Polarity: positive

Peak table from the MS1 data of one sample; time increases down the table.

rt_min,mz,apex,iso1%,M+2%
17.66,624.650,8.6e1,-,-
17.66,565.556,7.4e1,-,-
17.66,704.570,6.9e1,-,-
17.66,448.378,6.0e1,-,-
17.66,301.164,4.5e1,-,-
17.66,760.615,4.5e1,-,-
17.67,660.647,9.9e1,-,-
17.67,537.517,9.0e1,-,-
17.67,575.432,8.1e1,-,-
17.67,781.208,7.4e1,57,67
17.67,471.375,7.0e1,-,-
17.67,497.393,5.4e1,-,-
17.67,774.250,4.9e1,-,-
17.67,570.612,3.7e1,-,-
17.67,412.381,3.5e1,-,-
17.67,549.346,3.4e1,-,-
17.67,560.508,1.2e2,-,-
17.67,491.434,1.1e2,-,-
17.67,791.260,1.0e2,-,-
17.67,583.499,8.2e1,-,-
17.67,457.359,6.3e1,-,-
17.67,630.499,5.9e1,-,-
17.67,702.712,4.5e1,-,-
17.67,734.586,4.3e1,-,-
17.68,452.405,1.1e2,-,-
17.68,591.548,1.0e2,-,-
17.68,466.425,1.0e2,-,-
17.68,641.548,9.8e1,-,-
17.68,712.633,8.8e1,-,-
17.68,549.519,8.6e1,-,-
17.68,619.468,7.9e1,-,-
17.68,609.623,7.4e1,-,-
17.68,497.475,7.4e1,-,-
17.68,710.597,7.4e1,-,-
17.68,394.349,7.2e1,-,-
17.68,433.355,6.7e1,-,-
17.68,690.696,6.5e1,-,-
17.68,512.522,6.0e1,-,-
17.68,663.667,5.4e1,-,-
17.68,692.716,5.2e1,-,-
17.68,729.599,4.9e1,-,-
17.68,541.553,4.1e1,-,-
17.69,684.595,1.1e2,-,-
17.69,587.490,1.1e2,-,-
17.69,419.338,1.1e2,-,-
17.69,495.470,1.0e2,-,-
17.69,509.481,1.0e2,-,-
17.69,686.566,7.9e1,-,-
17.69,422.368,6.4e1,-,-
17.69,525.418,4.8e1,-,-
17.69,724.641,4.5e1,-,-
17.70,475.408,1.2e2,-,-
17.70,569.480,1.2e2,-,-
17.70,461.387,1.2e2,-,-
17.70,702.558,1.1e2,-,-
17.70,582.601,1.0e2,-,-
17.70,464.414,9.0e1,-,-
17.70,449.386,8.7e1,-,-
17.70,540.446,8.4e1,-,-
17.70,623.631,6.8e1,-,-
17.70,539.433,6.2e1,-,-
17.70,667.577,4.9e1,-,-
17.70,677.687,4.9e1,-,-
17.70,434.373,4.4e1,-,-
17.70,773.256,4.0e1,-,-
17.71,438.393,1.1e2,-,-
17.71,640.565,1.0e2,-,-
17.71,217.109,1.0e2,-,-
17.71,518.470,9.3e1,-,-
17.71,540.461,9.3e1,-,-
17.71,423.359,8.5e1,-,-
17.71,395.345,7.9e1,-,-
17.71,539.529,7.7e1,-,-
17.71,547.506,7.7e1,-,-
17.71,540.560,7.7e1,-,-
17.71,676.692,6.9e1,-,-
17.71,381.331,5.4e1,-,-
17.72,558.498,1.1e2,-,-
17.72,478.436,9.3e1,-,-
17.72,481.452,9.1e1,-,-
17.72,581.488,8.6e1,-,-
17.72,476.418,8.5e1,-,-
17.72,746.595,7.1e1,-,-
17.72,598.527,1.1e2,-,-
17.72,650.665,1.0e2,45,-
17.72,672.548,8.5e1,-,-
17.72,685.218,8.5e1,-,-
17.72,619.594,7.9e1,-,-
17.72,497.399,6.7e1,-,-
17.72,471.369,6.5e1,-,-
17.72,660.521,6.0e1,-,-
17.72,717.592,5.8e1,-,-
17.72,625.651,4.5e1,-,-
17.72,403.305,4.4e1,-,-
17.73,560.517,1.2e2,-,-
17.73,494.465,1.1e2,-,-
17.73,591.561,8.3e1,-,-
17.73,635.632,7.0e1,-,-
17.73,621.631,6.4e1,-,-
17.73,700.238,6.3e1,-,-
